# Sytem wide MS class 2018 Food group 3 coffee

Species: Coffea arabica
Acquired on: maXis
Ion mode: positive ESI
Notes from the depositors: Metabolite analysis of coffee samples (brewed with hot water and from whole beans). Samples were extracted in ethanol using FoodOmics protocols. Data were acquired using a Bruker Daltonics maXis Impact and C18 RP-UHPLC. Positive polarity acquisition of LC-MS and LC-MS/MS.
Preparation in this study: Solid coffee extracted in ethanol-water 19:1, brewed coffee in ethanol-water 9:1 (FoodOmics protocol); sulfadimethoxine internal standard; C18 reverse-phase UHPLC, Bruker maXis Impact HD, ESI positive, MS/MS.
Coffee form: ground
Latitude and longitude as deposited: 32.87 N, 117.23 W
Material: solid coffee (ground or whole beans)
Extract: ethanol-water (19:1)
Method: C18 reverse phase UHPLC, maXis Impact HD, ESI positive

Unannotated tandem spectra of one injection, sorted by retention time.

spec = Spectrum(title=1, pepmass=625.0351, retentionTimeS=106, mz_values=[477.989, 540.006, 558.017, 622.029, 623.032], intensity_values=[4.26, 11.55, 4.21, 100.00, 18.36])

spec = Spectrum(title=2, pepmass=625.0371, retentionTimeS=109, mz_values=[475.994, 477.989, 540.006, 558.017, 622.029, 623.032], intensity_values=[3.23, 5.00, 12.56, 4.06, 100.00, 17.43])

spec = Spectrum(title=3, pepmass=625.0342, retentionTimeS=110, mz_values=[477.989, 540.006, 558.016, 622.029, 623.031], intensity_values=[4.16, 12.13, 3.85, 100.00, 17.80])

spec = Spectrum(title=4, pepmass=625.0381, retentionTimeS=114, mz_values=[477.989, 540.006, 558.017, 622.029, 623.032], intensity_values=[5.32, 12.08, 4.50, 100.00, 16.88])

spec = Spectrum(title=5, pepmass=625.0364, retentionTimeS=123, mz_values=[477.989, 540.007, 558.016, 622.029, 623.032], intensity_values=[4.37, 10.84, 3.89, 100.00, 17.76])

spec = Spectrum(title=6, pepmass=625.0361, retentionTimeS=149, mz_values=[477.990, 540.006, 558.016, 622.029, 623.033], intensity_values=[4.10, 12.38, 4.03, 100.00, 17.53])

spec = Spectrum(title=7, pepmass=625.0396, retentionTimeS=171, mz_values=[475.993, 477.989, 540.006, 558.016, 622.029, 623.031], intensity_values=[3.19, 4.67, 11.73, 4.27, 100.00, 17.98])

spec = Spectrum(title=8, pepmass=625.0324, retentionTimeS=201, mz_values=[477.989, 540.006, 558.017, 622.029, 623.032], intensity_values=[4.29, 11.23, 4.09, 100.00, 16.96])

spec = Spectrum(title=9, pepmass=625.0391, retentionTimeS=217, mz_values=[475.992, 477.989, 540.006, 558.018, 622.029, 623.032], intensity_values=[3.42, 5.07, 12.74, 4.39, 100.00, 17.49])

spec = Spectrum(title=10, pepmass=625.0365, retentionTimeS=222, mz_values=[477.990, 540.005, 558.017, 622.029, 623.032], intensity_values=[4.47, 11.59, 4.17, 100.00, 17.94])

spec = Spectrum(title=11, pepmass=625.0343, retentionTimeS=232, mz_values=[477.990, 540.006, 558.017, 622.029, 623.032], intensity_values=[4.23, 10.74, 4.51, 100.00, 18.66])

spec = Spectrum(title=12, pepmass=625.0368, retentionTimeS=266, mz_values=[477.989, 540.005, 558.016, 622.029, 623.032], intensity_values=[4.00, 10.83, 4.01, 100.00, 18.52])

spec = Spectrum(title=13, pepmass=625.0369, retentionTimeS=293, mz_values=[477.989, 540.006, 558.018, 622.029, 623.032], intensity_values=[4.28, 10.98, 3.87, 100.00, 17.25])

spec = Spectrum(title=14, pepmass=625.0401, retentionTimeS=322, mz_values=[477.990, 540.006, 558.016, 622.029, 623.033], intensity_values=[4.43, 11.35, 3.81, 100.00, 17.72])

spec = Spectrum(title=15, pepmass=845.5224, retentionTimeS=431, mz_values=[845.526], intensity_values=[100.00])

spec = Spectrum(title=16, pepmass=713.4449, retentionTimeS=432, mz_values=[713.445], intensity_values=[100.00])

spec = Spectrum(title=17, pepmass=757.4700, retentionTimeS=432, mz_values=[757.471], intensity_values=[100.00])

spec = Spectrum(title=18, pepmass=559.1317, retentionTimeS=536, mz_values=[559.130, 559.420], intensity_values=[100.00, 9.24])

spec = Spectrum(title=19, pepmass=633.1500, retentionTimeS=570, mz_values=[226.953, 633.150], intensity_values=[3.57, 100.00])

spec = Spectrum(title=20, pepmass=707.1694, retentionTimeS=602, mz_values=[317.875, 707.168], intensity_values=[5.54, 100.00])

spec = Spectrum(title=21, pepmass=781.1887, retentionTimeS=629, mz_values=[781.189], intensity_values=[100.00])

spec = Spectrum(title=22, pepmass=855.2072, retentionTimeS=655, mz_values=[216.921, 226.955, 295.901, 855.206], intensity_values=[4.69, 7.54, 4.81, 100.00])

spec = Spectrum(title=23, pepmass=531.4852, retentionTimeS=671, mz_values=[90.975, 152.967, 158.960, 195.971, 226.955, 235.963, 531.488], intensity_values=[16.30, 5.55, 12.38, 7.47, 7.54, 5.76, 100.00])

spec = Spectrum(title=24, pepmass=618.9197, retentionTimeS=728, mz_values=[237.976, 295.896, 368.954, 393.972, 413.977, 476.002, 477.991, 540.005, 558.013, 615.502, 615.583, 616.584], intensity_values=[10.12, 8.22, 10.42, 11.12, 10.02, 8.92, 22.55, 55.13, 19.24, 7.62, 100.00, 60.94])

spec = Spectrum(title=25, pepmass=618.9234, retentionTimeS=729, mz_values=[87.977, 195.968, 331.950, 368.952, 393.968, 413.976, 415.972, 455.986, 475.994, 477.988, 540.005, 540.996, 558.008, 615.576, 616.584], intensity_values=[19.64, 25.90, 14.28, 28.76, 19.82, 24.28, 19.29, 25.54, 25.00, 29.81, 100.00, 14.11, 43.04, 89.65, 79.30])

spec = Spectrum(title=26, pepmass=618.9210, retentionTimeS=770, mz_values=[195.971, 295.895, 368.952, 455.986, 475.990, 477.991, 540.001, 558.018, 615.574], intensity_values=[44.36, 18.98, 33.69, 25.37, 32.62, 28.15, 100.00, 72.27, 17.05])

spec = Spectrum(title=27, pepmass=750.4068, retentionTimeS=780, mz_values=[226.951, 317.877, 368.946, 709.381, 710.384, 711.378, 712.382], intensity_values=[4.48, 11.94, 4.38, 100.00, 53.03, 65.38, 12.93])

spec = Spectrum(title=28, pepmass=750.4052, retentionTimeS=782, mz_values=[226.949, 263.963, 295.898, 368.957, 436.939, 695.353, 709.379, 710.388, 711.381, 712.381], intensity_values=[7.05, 7.37, 7.79, 4.13, 5.51, 4.19, 100.00, 62.50, 51.90, 13.78])

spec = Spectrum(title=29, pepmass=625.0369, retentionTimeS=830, mz_values=[477.989, 540.006, 558.016, 622.029, 623.032], intensity_values=[3.99, 10.77, 3.41, 100.00, 16.99])

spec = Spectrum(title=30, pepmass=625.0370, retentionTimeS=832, mz_values=[477.990, 540.006, 558.017, 622.029, 623.032], intensity_values=[4.71, 11.61, 4.33, 100.00, 17.60])

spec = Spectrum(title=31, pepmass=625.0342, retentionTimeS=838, mz_values=[477.989, 540.006, 558.016, 622.029, 623.032], intensity_values=[4.42, 12.47, 3.83, 100.00, 18.13])

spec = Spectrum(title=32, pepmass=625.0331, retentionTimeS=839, mz_values=[477.989, 540.006, 558.017, 622.029, 623.032], intensity_values=[5.05, 12.77, 4.47, 100.00, 17.52])

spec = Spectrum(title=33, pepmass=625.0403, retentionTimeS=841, mz_values=[477.990, 540.005, 558.016, 622.029, 623.032], intensity_values=[4.34, 11.16, 4.11, 100.00, 17.70])
